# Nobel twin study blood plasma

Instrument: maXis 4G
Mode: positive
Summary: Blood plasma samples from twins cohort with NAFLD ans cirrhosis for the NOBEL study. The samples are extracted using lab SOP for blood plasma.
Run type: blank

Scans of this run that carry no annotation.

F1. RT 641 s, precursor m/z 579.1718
147.0658,1562
149.0448,2708
167.0564,2122
225.0423,800
265.0191,1249
266.9987,812
281.0518,2529
283.0341,819
299.0617,10000
300.0633,3564
301.0602,1625
326.9650,1520
344.9756,1364
359.0330,1044
415.0385,1764
503.1101,2544
504.1070,1637
519.1387,1226

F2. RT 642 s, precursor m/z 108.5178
87.0049,5688
88.0067,8877
97.0092,9814
97.9592,812
98.0132,10000
100.0128,3313
106.0152,4688

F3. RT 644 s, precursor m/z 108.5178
87.0033,3931
88.0053,6069
89.0027,3503
96.0102,1794
97.0112,4102
98.0129,9229
100.0166,3333
106.0142,10000

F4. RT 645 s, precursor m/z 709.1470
111.0312,892
141.0329,873
153.0724,1003
184.0746,5054
188.9201,911
215.1109,1115
223.0581,1152
355.0644,800
372.1093,1412
508.3484,781
510.9162,1134
524.9109,911
575.6089,800
664.0447,1263
705.5696,892
706.5983,1394
707.1729,1785
709.1462,10000

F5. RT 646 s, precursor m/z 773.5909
125.0000,825
184.0726,10000
185.0759,1207
186.0780,714
769.5892,412
770.5887,362
773.5882,583

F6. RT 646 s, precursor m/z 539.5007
167.0591,2678
207.0292,1825
223.0652,10000
225.0446,6904
226.0401,3254
248.9859,1647
267.0025,4583
268.9841,2004
282.2801,1925
285.0100,3669
297.0823,1805
299.0633,3789
300.0814,1666
355.0739,8296
356.0770,3591
371.1049,8394
372.1042,4246
373.0957,2957

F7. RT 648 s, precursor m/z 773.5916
86.0977,381
124.9999,1399
184.0745,10000
185.0806,795
769.5879,381
770.5930,431
773.5963,950

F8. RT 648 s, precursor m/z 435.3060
95.0845,3418
125.0023,2532
154.9323,2236
157.0180,2954
184.0735,10000
188.9484,1688
191.0070,1898
218.0668,1730
235.0280,1814
236.2099,1898
245.1146,1814
260.2336,1772
344.9754,2617
386.9191,2025
392.8493,2573
427.3067,2786
433.2590,4514
435.3073,3586

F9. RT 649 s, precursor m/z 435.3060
86.0966,1204
93.0668,1420
117.9596,1698
151.0092,1173
165.0386,1573
184.0750,10000
191.9990,1235
251.0036,1357
264.2509,1573
293.0745,1327
311.0420,1173
363.1850,1235
373.7985,1605
403.2357,1327
413.8489,1698
425.7135,1327
433.2626,2778
435.3102,4753

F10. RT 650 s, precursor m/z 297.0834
115.9647,2037
207.0334,3750
225.0387,4121
233.9050,5093
235.8962,3286
248.9890,2361
251.0022,2454
251.9032,3103
256.9148,3333
265.0283,2593
267.0045,4814
268.9937,1898
281.0547,10000
282.0485,2639
283.0316,10000
284.0359,3750
285.0298,2361
292.8679,2871

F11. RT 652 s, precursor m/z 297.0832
115.9655,4087
119.0883,4731
194.8663,4946
210.8802,8174
225.0428,7529
227.0174,6235
233.8952,7529
234.9145,4087
248.9854,8711
251.9094,6665
254.9715,4409
265.0192,10000
281.0464,6343
282.0564,6235
283.0258,8604
286.0132,5161
295.2784,5591
297.0854,4409

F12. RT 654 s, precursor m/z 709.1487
123.0417,335
124.9974,409
184.0752,2119
204.9994,255
222.0872,268
224.0685,262
225.0457,262
299.0630,416
320.9836,288
334.9845,268
355.0639,456
356.0720,302
368.6762,288
372.1072,610
373.0860,577
430.1011,329
524.9054,369
709.1483,10000

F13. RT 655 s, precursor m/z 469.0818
86.0941,677
142.9800,623
224.9197,641
246.0624,696
255.1282,732
262.0158,806
312.8993,732
329.0647,641
355.0748,824
373.9021,641
379.7628,623
401.8402,623
444.7549,732
451.7290,659
462.1142,677
466.2470,787
467.2511,659
469.0812,10000

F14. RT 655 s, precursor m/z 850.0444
111.9725,1050
159.0816,479
184.0723,2408
198.9628,479
225.9331,536
299.9234,811
400.9883,525
412.7836,536
501.0201,502
565.3055,514
585.9503,605
675.9684,1141
677.9910,662
782.2428,491
808.0005,10000
808.8243,491
809.0104,1427
850.0508,1324

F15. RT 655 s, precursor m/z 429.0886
83.0869,2488
95.0852,2488
149.0474,3972
150.9874,1914
153.0017,2153
167.0538,2776
174.9856,1818
184.0727,4163
196.9198,2296
208.9297,2153
217.8739,2009
324.9964,2153
337.1804,3635
359.0290,10000
360.0168,1962
363.7712,2057
405.0397,1914
419.2929,1962

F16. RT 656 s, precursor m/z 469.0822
121.1012,923
150.0470,923
166.0550,984
190.8979,1046
202.8369,954
212.9434,1077
223.0628,1016
283.9267,1016
299.0671,1169
314.7898,954
348.7058,1016
350.8266,984
359.0795,1570
410.3008,1169
411.7799,1508
416.0386,1108
448.0348,1230
469.0798,10000

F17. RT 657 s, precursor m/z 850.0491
184.0740,2415
212.9144,602
225.9388,592
236.9599,543
245.9378,592
246.9232,679
299.9283,524
353.2973,427
357.9462,514
359.9525,475
375.0930,446
451.9426,640
563.9525,456
675.9706,543
806.0656,485
808.0056,10000
809.0052,1406
850.0453,883

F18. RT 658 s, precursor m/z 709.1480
136.0633,433
184.0730,4067
185.0732,613
223.0685,1064
224.0641,595
225.0623,604
265.0211,460
301.0614,956
344.9717,451
355.0753,613
372.0997,541
375.0919,731
546.2731,469
705.4739,478
705.5985,505
707.1721,667
707.5965,613
709.1501,10000

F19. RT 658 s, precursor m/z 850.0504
138.0638,521
184.0721,2668
184.9773,572
227.9230,1207
232.9920,483
236.9664,712
276.8358,635
391.9485,648
392.9398,496
482.3567,496
542.7714,673
547.3570,546
590.0162,584
675.9734,712
692.6174,496
807.9979,10000
809.0131,762
850.0540,712

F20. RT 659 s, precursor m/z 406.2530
119.0927,331
135.1257,253
163.0147,320
180.0841,314
181.0938,364
184.0757,1973
190.9170,292
195.8577,270
196.1133,1802
264.2674,1394
333.1538,281
337.1627,386
369.0782,281
374.1894,347
390.2214,507
391.2272,628
398.2675,242
406.2546,10000

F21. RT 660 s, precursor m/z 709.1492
184.0732,888
223.0647,300
224.0666,225
225.0466,261
281.0545,198
301.0624,298
355.0728,210
356.0635,212
357.0704,439
371.1006,293
372.1069,329
373.0964,352
374.0935,189
429.0901,291
431.0945,239
705.5977,169
707.1772,187
709.1465,10000

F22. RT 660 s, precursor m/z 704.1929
184.0742,10000
207.0327,2949
223.0654,8940
225.0425,5645
267.0002,1567
281.0508,3088
285.0132,2822
297.0757,1924
299.0629,6196
300.0663,2466
301.0625,2339
355.0703,7095
356.0718,2546
357.0683,3237
359.0257,1670
371.1034,7271
372.1076,1854
429.0979,2292

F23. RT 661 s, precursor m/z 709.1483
184.0744,466
207.0341,141
223.0641,283
225.0471,310
227.0485,132
285.0117,258
299.0628,234
300.0627,181
355.0689,333
357.0735,328
360.0263,138
371.1070,317
372.1088,277
373.1030,489
374.0994,175
429.0878,121
431.0854,125
709.1498,10000

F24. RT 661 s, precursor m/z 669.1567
223.0647,1669
225.0443,3977
266.9995,4214
267.9939,1106
268.9802,1247
281.0527,2230
283.0304,1774
285.0107,3345
287.0105,1659
297.0819,3511
299.0626,5029
300.0645,2335
355.0714,10000
356.0707,2986
357.0706,1053
371.1025,4741
372.1000,1799
373.0826,1853

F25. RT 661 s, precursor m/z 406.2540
86.0966,837
122.0575,394
140.9826,502
175.0040,414
181.0897,571
184.0760,3940
196.1131,3162
197.1163,483
264.2693,1646
272.0812,404
288.1276,384
337.1485,512
337.1704,739
363.1890,404
378.4620,404
390.2170,749
392.2375,699
406.2546,10000

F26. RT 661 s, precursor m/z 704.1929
184.0740,10000
207.0327,1232
223.0653,2231
225.0450,2727
227.0354,1096
265.0207,736
281.0521,2177
285.0134,2440
297.0817,792
299.0648,2537
300.0624,832
324.9821,864
355.0692,4839
356.0705,1832
359.0304,1488
371.1049,1648
372.1078,1072
429.0871,1936

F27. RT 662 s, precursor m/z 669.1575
223.0674,1494
225.0431,1195
265.0194,2267
267.0002,3391
281.0537,3127
285.0095,7471
297.0800,2162
298.0884,1388
299.0593,6255
301.0622,1248
355.0725,10000
356.0707,4834
357.0797,1354
358.0677,1564
371.1028,4675
372.1044,2600
373.0984,2812
429.0913,1968

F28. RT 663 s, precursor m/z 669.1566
121.0328,1111
223.0640,1678
225.0463,2671
265.0169,1182
266.9995,1371
281.0501,1324
283.0280,1512
285.0069,1182
299.0615,4138
300.0643,1962
355.0703,10000
356.0752,3806
357.0753,1135
368.9270,1182
371.1031,5059
429.0879,1229
430.0887,993
518.9451,993

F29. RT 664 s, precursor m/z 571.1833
85.0679,597
260.0062,639
301.0580,569
304.7566,583
335.0041,625
411.0952,1069
412.0932,1028
413.0883,778
419.0096,597
428.9290,569
478.3268,778
514.2314,736
530.1635,569
537.0041,972
541.7159,709
568.3454,653
569.5388,1472
571.1830,10000

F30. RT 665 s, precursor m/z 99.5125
78.9993,813
79.9963,416
83.9966,871
88.0047,8594
89.0030,864
93.0020,304
96.0086,278
97.0098,10000
98.0068,2031

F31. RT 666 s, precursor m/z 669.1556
149.0443,1464
207.0332,2302
223.0653,2467
225.0427,4783
227.0476,1086
266.9988,3850
268.9814,1499
281.0528,3293
285.0088,4204
286.0151,1299
297.0828,1122
299.0590,3010
300.0586,1370
355.0721,10000
356.0652,3401
357.0791,1570
371.0998,4226
372.1012,1074

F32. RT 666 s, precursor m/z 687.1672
207.0331,1193
223.0652,6699
224.0651,1611
225.0420,2612
267.0007,2065
281.0539,2217
285.0100,3501
297.0823,1704
299.0616,4038
300.0634,1175
355.0705,10000
356.0712,3474
357.0666,1832
359.0304,1175
371.1025,6021
372.1037,1710
373.0908,1378
429.0889,2751

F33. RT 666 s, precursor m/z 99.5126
78.9997,1484
83.9969,701
88.0047,6255
89.0019,1421
93.0024,226
96.0132,202
97.0100,10000
98.0062,1494

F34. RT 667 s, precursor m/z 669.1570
207.0308,1367
208.0331,2603
223.0652,4470
225.0397,3589
227.0327,1161
266.9995,3235
281.0512,5854
283.0313,1809
285.0087,2118
297.0800,2957
299.0626,4736
300.0612,1456
355.0702,10000
356.0742,4985
358.0636,1265
359.0262,1985
371.1025,6279
429.0858,985

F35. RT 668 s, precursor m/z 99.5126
76.9309,224
78.9998,1292
79.9919,224
88.0041,5825
89.0018,822
93.9986,279
96.9887,224
97.0100,10000
98.0082,2015

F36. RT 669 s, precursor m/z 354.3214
75.0258,1500
77.0039,1637
81.0170,1637
85.0471,2181
97.1000,1909
115.9652,3000
129.0702,5229
184.0732,2181
247.1317,2000
284.9834,1545
302.9114,2181
313.2930,4910
314.2941,2000
315.8070,1500
330.8332,2000
331.3041,10000
332.2979,2273
354.3235,2318

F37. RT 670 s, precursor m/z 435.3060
82.0655,712
86.0988,1472
109.1033,712
144.9975,663
147.1141,728
168.0315,728
184.0750,10000
227.0016,728
228.0163,696
248.0916,679
315.1803,760
346.9795,2185
390.2123,745
391.2926,890
406.0638,696
426.3001,1748
433.2507,1084
435.3082,2427

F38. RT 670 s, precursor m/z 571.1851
123.0379,1467
135.0882,1621
205.0034,1583
312.9488,1428
326.9586,1930
333.7234,1583
337.1583,1428
415.0295,2046
424.0132,1583
478.3229,1699
486.2615,1506
489.4064,1467
528.7032,1699
543.0808,1506
543.6918,1506
561.9894,1467
569.2197,2317
571.1849,10000

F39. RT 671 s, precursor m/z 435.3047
82.0676,1216
142.9768,1532
155.9964,946
181.0334,1577
184.0747,10000
187.0204,1306
207.0250,923
251.1179,1171
252.1236,969
264.2724,3918
289.1474,1194
310.0115,1149
328.9659,1104
346.9695,1442
417.0354,2072
426.8021,1554
433.2646,1780
435.3101,5767

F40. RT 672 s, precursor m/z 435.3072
86.0978,1265
125.0017,1144
161.1313,1326
168.9956,1887
178.9970,964
184.0731,10000
185.0823,1044
189.0028,2108
191.0361,1366
193.0348,1445
209.0915,1044
248.0566,944
261.2754,1205
264.2688,1547
346.9805,1385
427.3004,1687
433.2656,1908
435.3134,2832

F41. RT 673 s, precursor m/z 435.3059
84.0929,747
86.0963,1423
149.1363,854
166.0625,1085
167.0123,1085
180.0079,836
184.0730,10000
213.0092,908
229.0069,765
259.0162,1032
264.2651,1655
275.9581,801
337.0503,890
344.9836,1121
425.2827,1353
426.3053,2224
433.2546,2812
435.3008,1815

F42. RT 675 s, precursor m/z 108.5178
78.9982,1877
79.9985,1831
88.0041,9482
94.0004,2159
97.0108,8403
97.1270,1783
98.0117,10000
106.0175,2159
107.0126,1643

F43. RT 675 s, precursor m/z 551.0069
115.9647,5518
117.9590,4387
281.0483,2225
344.9948,1903
362.8539,1807
371.1002,1903
386.7392,1548
425.7138,1548
471.9831,2388
527.9933,10000
528.9965,2612
536.9940,6968
537.4944,2839
537.9964,8130
538.4926,1903
539.5078,1710
540.0059,1581
544.9969,1484

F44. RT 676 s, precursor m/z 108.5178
75.9445,2375
78.9996,2817
88.0046,4531
89.0044,2155
91.9064,1824
97.0116,8013
98.0160,2045
100.0164,1989
106.0161,8398
107.0176,10000

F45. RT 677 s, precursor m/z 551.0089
115.9630,5737
135.9689,1443
221.0827,1346
299.0537,1666
356.0732,1410
411.9381,1378
420.2526,1859
454.9510,1346
480.9914,1603
481.4451,1571
482.4942,1859
497.9888,1956
525.4891,2532
527.9884,7148
528.9907,8335
537.0008,10000
537.4952,1699
537.9988,3589

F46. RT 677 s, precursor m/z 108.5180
80.9391,1761
88.0051,10000
89.0022,4094
89.9055,1606
97.0101,9380
98.0136,4612
99.0048,2954
106.0165,5283
106.1302,777

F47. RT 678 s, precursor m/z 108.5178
88.0041,6587
89.9403,1497
90.0532,2156
90.0896,2036
97.0104,10000
98.0141,9941
101.0089,2874
106.0173,8442

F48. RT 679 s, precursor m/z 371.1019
77.0054,3687
95.0173,2500
129.0761,1094
135.1189,1719
182.8690,1063
184.0772,2063
251.9709,1094
269.1007,1219
269.8369,1063
283.0238,1063
287.0017,1375
287.9530,1344
315.8032,1188
331.3018,10000
332.3103,2905
355.0566,2344
356.0703,1937
369.3015,1250

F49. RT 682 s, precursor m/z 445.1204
149.0437,1503
167.0558,2549
184.0737,5161
207.0322,1482
225.0424,3049
227.0415,1329
285.0100,1351
341.0110,1329
359.0282,10000
360.0346,4946
422.3025,1655
422.7990,1786
429.0868,5078
430.0960,1460
431.0843,3572
431.3039,3748
431.8111,3616
433.3016,1503

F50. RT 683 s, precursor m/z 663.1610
75.0475,550
223.0632,442
283.0280,540
283.0645,579
287.0021,609
297.0818,510
299.0732,451
301.0561,618
334.9734,432
372.0981,579
400.9837,726
421.9953,510
495.2834,471
496.2580,461
551.3217,422
576.5544,500
659.2077,530
663.1620,10000

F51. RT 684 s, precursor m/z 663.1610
75.0256,338
183.1129,386
227.0238,370
281.0572,474
298.0815,651
301.0613,346
316.9268,362
327.0767,530
357.0678,595
439.1978,442
495.2722,692
511.8249,346
607.3870,707
616.0403,450
647.1081,458
661.1924,474
661.4556,362
663.1658,10000

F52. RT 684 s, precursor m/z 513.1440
122.9761,288
123.0419,377
131.0057,281
147.8221,296
157.0904,384
161.0214,318
194.9963,310
227.0401,473
259.0133,288
345.9862,384
359.0338,296
423.7229,281
431.0956,665
447.1180,436
448.1279,399
478.3238,340
511.2555,436
513.1442,10000

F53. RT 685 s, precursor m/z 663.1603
102.0928,449
149.1287,458
156.9919,380
192.0065,432
224.0717,484
267.9979,466
297.0780,345
298.0825,613
301.0631,432
327.0722,380
495.2765,639
536.2817,363
543.0939,492
660.4041,449
661.1259,648
661.1722,414
661.3357,751
663.1618,10000

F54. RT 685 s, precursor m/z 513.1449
160.0351,469
209.1210,469
217.9895,617
225.0395,815
225.0619,531
228.2315,469
229.0443,457
254.1025,568
267.0025,605
277.8887,482
299.8416,654
346.9711,555
379.2420,605
414.7525,617
419.2602,580
432.0848,482
447.6926,531
513.1444,10000

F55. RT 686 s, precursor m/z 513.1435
95.0452,1097
177.1163,1630
201.1241,1129
213.0667,1254
223.0933,1536
233.1131,1254
253.1491,1097
262.2498,1097
267.2573,1505
306.8235,1160
344.9775,1129
361.0331,1191
375.0704,1160
432.0788,1066
477.0063,1599
493.2785,1285
500.2268,1129
513.1397,10000

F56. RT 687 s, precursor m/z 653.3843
148.0660,905
219.0796,854
237.8998,1080
282.0569,1030
286.9569,905
290.9405,1105
295.1513,1005
296.9309,1306
299.0644,829
341.0187,829
353.7160,1658
400.9931,829
430.2148,955
460.9519,955
463.1858,930
482.6506,905
513.6592,930
653.3876,10000

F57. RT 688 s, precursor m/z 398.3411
95.0154,1418
105.0378,1454
113.1346,1315
115.9641,2145
133.9747,1418
184.0733,10000
185.0816,1696
225.0459,1315
333.8266,2180
348.0775,1765
351.8321,1418
352.8339,2249
353.8344,2491
355.0231,1488
359.3442,1418
373.3475,1454
377.2771,1418
389.7523,1418

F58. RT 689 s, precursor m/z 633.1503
207.0332,90
223.0617,244
224.0655,285
225.0621,172
227.0408,116
286.0172,110
287.0050,126
299.0619,202
355.0681,173
356.0715,160
357.0709,394
361.0284,101
371.1021,240
372.1037,360
373.1013,651
374.1080,226
447.1175,176
633.1515,10000

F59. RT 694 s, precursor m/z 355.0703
115.9647,810
207.0302,664
223.0654,1847
225.0425,1095
238.9682,708
260.0300,10000
261.0275,3940
262.0256,2021
266.9973,1620
269.0341,956
285.0096,2460
286.0134,825
324.9870,3672
325.9861,1036
333.8309,730
334.0527,817
342.9940,701
355.0720,6284

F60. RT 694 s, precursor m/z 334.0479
207.0336,803
223.0638,1975
224.0684,733
225.0415,2130
251.0206,571
259.0324,679
260.0296,10000
261.0271,6567
262.0211,687
263.0274,571
297.0381,1450
299.0681,926
310.9694,1404
324.9853,2130
325.9797,602
326.9823,1473
328.9773,525
332.3272,525

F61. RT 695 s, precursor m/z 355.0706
99.0609,1320
129.9450,1029
177.0014,1230
207.0317,1790
223.0638,1230
224.0601,1006
260.0303,7202
261.0282,3176
267.0027,2505
268.9760,2192
285.0083,3892
287.0083,1186
310.9696,1208
313.2895,1006
324.9875,1163
331.3057,3110
331.8268,1052
355.0689,10000

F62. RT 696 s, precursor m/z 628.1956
149.0447,1377
167.0562,1487
191.0016,1332
207.0344,2722
223.0644,5278
224.0660,1357
225.0439,4846
267.0003,3296
281.0521,2181
285.0096,4480
299.0625,5708
300.0629,1674
355.0690,7168
356.0719,2710
357.0680,1550
371.1023,10000
372.1026,3777
445.1205,1815

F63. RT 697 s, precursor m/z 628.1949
184.0743,2212
207.0314,3069
223.0624,4539
225.0433,3618
267.0002,3784
281.0511,2404
285.0088,3223
297.0841,3401
299.0630,8018
300.0609,2761
355.0712,10000
356.0715,4897
359.0319,2520
371.1005,9448
372.0986,4348
373.1032,3555
429.0863,2468
445.1178,3298

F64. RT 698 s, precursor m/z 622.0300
125.9908,370
203.1487,537
208.9233,414
212.9155,784
225.0437,791
243.9387,378
265.0220,646
284.0367,370
299.0540,392
329.9570,457
351.9617,936
393.9682,638
413.9731,406
447.7213,443
477.9953,631
540.0099,1198
558.0164,609
622.0262,10000

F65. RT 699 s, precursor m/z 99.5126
76.9320,234
78.9997,2148
79.9979,468
83.9988,269
88.0046,6318
89.0030,1064
92.9497,369
93.0044,737
97.0094,10000
97.9835,248
98.0069,3857

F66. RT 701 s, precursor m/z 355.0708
91.0577,3059
115.9645,3608
135.8978,1581
145.1062,1306
147.0855,1203
151.1103,1443
222.0570,1134
249.1790,1512
250.9698,1237
260.0234,3472
261.0281,1340
266.9970,2783
268.0059,2852
285.0097,4880
297.1431,1649
351.8237,1581
353.1608,1409
355.0677,10000

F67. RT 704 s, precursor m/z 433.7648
86.0965,3826
124.9991,2690
140.9846,2467
163.0150,3120
171.0194,1188
178.9973,1646
184.0738,10000
185.0103,1566
189.0051,1866
190.9985,1515
211.0237,1305
223.0233,2128
229.0317,2128
265.0663,1646
267.0676,1279
361.1664,2285
362.1718,1997
433.7709,1436

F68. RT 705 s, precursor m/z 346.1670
81.0712,1066
85.0648,410
95.0843,1050
96.0878,656
109.1026,1107
123.1159,1411
124.1190,443
132.9695,345
137.1333,353
165.9780,336
167.9939,8271
168.9988,673
208.0272,804
209.0308,385
210.0189,451
234.0367,492
301.1508,402
346.1672,10000

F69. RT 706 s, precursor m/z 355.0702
91.0594,908
115.9663,1205
117.9573,611
121.0989,594
133.9771,990
165.0135,643
167.9713,743
187.0028,759
250.9665,891
267.0012,2937
268.9810,1501
285.0092,4075
286.0085,676
321.2122,792
325.0279,643
331.1567,627
336.0319,693
355.0698,10000

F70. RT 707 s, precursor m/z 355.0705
77.0042,549
91.0552,451
115.9639,930
125.0649,507
221.1189,451
222.8611,437
225.0477,1422
231.1410,493
261.0230,479
266.9945,2028
268.9766,2183
285.0096,4436
287.0089,789
291.9474,549
303.0235,1282
333.0550,690
352.8439,789
355.0707,10000

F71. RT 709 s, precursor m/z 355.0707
91.0587,5972
115.9636,2812
138.9074,1771
159.0965,1632
222.9419,1423
250.9678,3403
267.0050,1771
268.9748,2291
285.0125,9131
288.0227,1320
312.3309,1389
325.9740,1180
329.8242,1250
329.9814,1146
331.3057,2153
333.0172,1215
351.8392,1736
355.0730,10000

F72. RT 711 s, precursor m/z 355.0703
147.0661,484
192.9992,513
195.0961,601
242.8863,528
243.8767,806
252.9169,484
266.9951,2932
268.0009,484
268.9871,718
280.9570,880
285.0110,1907
286.0058,894
312.1509,528
332.8261,484
340.0177,543
351.8263,630
353.1068,616
355.0704,10000

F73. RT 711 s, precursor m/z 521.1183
167.0538,287
191.0004,455
192.0048,333
207.0329,1570
208.0338,363
209.0123,438
223.0645,10000
224.0657,1266
225.0432,4685
226.0459,787
227.0318,413
281.0499,1425
283.0424,310
297.0839,783
299.0629,5610
300.0634,1710
301.0626,989

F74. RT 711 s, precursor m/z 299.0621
117.9577,1274
145.0731,1209
207.0323,1046
209.0145,2157
215.1862,1111
232.8918,1177
235.8709,1242
235.8926,2026
247.0282,1111
248.9911,1503
251.9184,1046
256.9228,980
268.9960,1340
282.2795,1078
283.0536,980
296.1129,1013
297.2525,1046
299.0625,10000
